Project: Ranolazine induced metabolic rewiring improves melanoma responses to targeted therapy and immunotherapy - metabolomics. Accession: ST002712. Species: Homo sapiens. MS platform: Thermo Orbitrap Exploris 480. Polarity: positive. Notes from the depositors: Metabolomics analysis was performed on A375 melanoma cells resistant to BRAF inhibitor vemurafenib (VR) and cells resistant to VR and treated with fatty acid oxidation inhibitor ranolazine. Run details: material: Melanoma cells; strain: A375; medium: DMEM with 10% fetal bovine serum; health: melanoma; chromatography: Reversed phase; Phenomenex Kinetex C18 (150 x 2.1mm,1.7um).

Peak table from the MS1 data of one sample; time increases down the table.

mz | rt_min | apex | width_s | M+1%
403.219 | 4.10 | 4.6e4 | 4 | -
321.987 | 4.10 | 1.2e5 | 11 | -
93.004 | 4.10 | 1.2e5 | 9 | -
606.920 | 4.10 | 1.1e5 | 21 | -
165.091 | 4.11 | 4.6e4 | 4 | -
151.097 | 4.11 | 4.2e4 | 8 | -
241.607 | 4.12 | 4.5e4 | 5 | -
111.023 | 4.12 | 4.4e4 | 1 | -
177.055 | 4.12 | 4.3e4 | 5 | -
227.410 | 4.13 | 1.2e5 | 3 | -
262.120 | 4.13 | 7.2e4 | 13 | -
111.055 | 4.14 | 4.3e4 | 26 | -
311.222 | 4.14 | 4.9e4 | 11 | -
284.286 | 4.14 | 4.3e4 | 21 | -
219.174 | 4.14 | 4.2e4 | 3 | -
123.964 | 4.15 | 4.5e4 | 22 | -
381.131 | 4.15 | 5.4e4 | 5 | -
99.512 | 4.15 | 6.5e5 | 6 | -
227.983 | 4.15 | 4.3e4 | 17 | -
98.014 | 4.16 | 6.2e4 | 8 | -
110.023 | 4.16 | 7.6e4 | 2 | -
171.101 | 4.16 | 5.4e4 | 6 | -
114.517 | 4.17 | 5.6e4 | 10 | -
145.986 | 4.17 | 4.3e4 | 14 | -
301.474 | 4.19 | 1.6e5 | 13 | -
403.219 | 4.19 | 5.1e4 | 4 | -
255.251 | 4.19 | 4.3e4 | 2 | -
102.010 | 4.20 | 6.0e4 | 10 | -
267.196 | 4.20 | 4.4e4 | 36 | -
194.115 | 4.21 | 3.9e5 | 28 | -
98.015 | 4.21 | 6.6e4 | 11 | -
90.028 | 4.21 | 5.9e4 | 20 | -
94.003 | 4.21 | 6.7e4 | 9 | -
199.988 | 4.22 | 2.7e5 | 29 | -
110.022 | 4.22 | 4.8e4 | 4 | -
171.101 | 4.23 | 5.9e4 | 4 | -
190.993 | 4.24 | 1.1e5 | 22 | -
227.410 | 4.25 | 1.2e5 | 7 | -
159.963 | 4.27 | 4.5e4 | 4 | -
99.512 | 4.28 | 6.0e5 | 3 | -
113.547 | 4.28 | 4.8e4 | 4 | -
159.963 | 4.28 | 4.4e4 | 12 | -
100.014 | 4.28 | 4.3e4 | 6 | -
107.020 | 4.29 | 6.2e4 | 12 | -
171.102 | 4.29 | 6.5e4 | 4 | -
185.117 | 4.30 | 4.4e4 | 5 | -
227.408 | 4.30 | 1.1e5 | 6 | -
154.086 | 4.32 | 4.2e4 | 8 | -
187.096 | 4.32 | 4.2e4 | 2 | -
99.512 | 4.33 | 5.6e5 | 3 | -
253.180 | 4.33 | 4.2e4 | 4 | -
112.519 | 4.34 | 4.6e4 | 4 | -
111.020 | 4.35 | 9.2e5 | 15 | -
159.965 | 4.36 | 4.3e4 | 8 | -
227.410 | 4.36 | 1.0e5 | 5 | -
185.117 | 4.36 | 4.6e4 | 5 | -
594.158 | 4.37 | 4.7e4 | 12 | -
204.967 | 4.38 | 5.1e4 | 43 | -
298.246 | 4.38 | 4.3e4 | 40 | -
171.101 | 4.39 | 6.8e4 | 1 | -
183.988 | 4.39 | 6.6e4 | 6 | -
99.512 | 4.41 | 5.8e5 | 2 | -
155.993 | 4.41 | 4.6e4 | 3 | -
171.101 | 4.42 | 5.3e4 | 4 | -
99.512 | 4.43 | 5.7e5 | 1 | -
99.512 | 4.44 | 5.6e5 | 2 | -
98.015 | 4.44 | 5.0e4 | 18 | -
183.988 | 4.45 | 5.4e4 | 4 | -
284.286 | 4.46 | 4.3e4 | 6 | -
99.512 | 4.47 | 5.9e5 | 2 | -
262.120 | 4.50 | 4.4e4 | 5 | -
185.117 | 4.51 | 5.3e4 | 8 | -
99.512 | 4.52 | 5.9e5 | 3 | -
88.023 | 4.53 | 4.9e4 | 3 | -
171.102 | 4.53 | 7.1e4 | 6 | -
185.117 | 4.53 | 4.6e4 | 1 | -
183.988 | 4.54 | 5.8e4 | 3 | -
161.096 | 4.56 | 4.4e4 | 13 | -
107.020 | 4.56 | 5.4e4 | 22 | -
159.102 | 4.56 | 5.2e4 | 6 | -
171.102 | 4.57 | 7.1e4 | 2 | -
99.512 | 4.58 | 6.0e5 | 2 | -
227.410 | 4.58 | 9.3e4 | 4 | -
403.219 | 4.58 | 4.6e4 | 3 | -
88.023 | 4.59 | 6.2e4 | 4 | -
99.512 | 4.60 | 6.2e5 | 2 | -
217.191 | 4.60 | 4.4e4 | 6 | -
199.097 | 4.60 | 4.3e4 | 8 | -
195.102 | 4.60 | 4.2e4 | 31 | -
98.015 | 4.61 | 4.4e4 | 9 | -
185.117 | 4.62 | 5.1e4 | 21 | -
88.023 | 4.62 | 5.7e4 | 3 | -
227.410 | 4.65 | 9.3e4 | 5 | -
140.069 | 4.66 | 4.6e4 | 6 | -
88.023 | 4.66 | 5.3e4 | 2 | -
183.988 | 4.67 | 5.9e4 | 5 | -
194.115 | 4.68 | 3.8e5 | 22 | -
110.522 | 4.70 | 1.3e5 | 3 | -
88.023 | 4.70 | 6.2e4 | 2 | -
99.512 | 4.71 | 5.5e5 | 2 | -
171.102 | 4.72 | 7.1e4 | 9 | -
213.112 | 4.74 | 4.2e4 | 18 | -
110.522 | 4.74 | 1.4e5 | 7 | -
183.988 | 4.74 | 6.3e4 | 2 | -
171.102 | 4.74 | 6.4e4 | 3 | -
403.219 | 4.74 | 5.2e4 | 14 | -
88.023 | 4.78 | 5.1e4 | 2 | -
171.101 | 4.78 | 6.0e4 | 2 | -
166.086 | 4.78 | 4.4e4 | 4 | -
159.964 | 4.78 | 4.3e4 | 4 | -
99.512 | 4.79 | 6.2e5 | 5 | -
88.023 | 4.79 | 5.7e4 | 4 | -
106.992 | 4.79 | 4.7e4 | 7 | -
227.411 | 4.80 | 8.2e4 | 3 | -
142.961 | 4.81 | 4.2e4 | 8 | -
111.522 | 4.81 | 5.3e4 | 4 | -
171.102 | 4.83 | 6.9e4 | 2 | -
183.988 | 4.83 | 6.3e4 | 9 | -
98.014 | 4.84 | 4.9e4 | 8 | -
110.522 | 4.87 | 9.7e4 | 2 | -
227.410 | 4.87 | 9.4e4 | 3 | -
159.102 | 4.89 | 5.3e4 | 21 | -
88.023 | 4.89 | 6.8e4 | 3 | -
83.517 | 4.90 | 4.8e4 | 6 | -
99.512 | 4.92 | 6.2e5 | 6 | -
110.522 | 4.93 | 1.0e5 | 5 | -
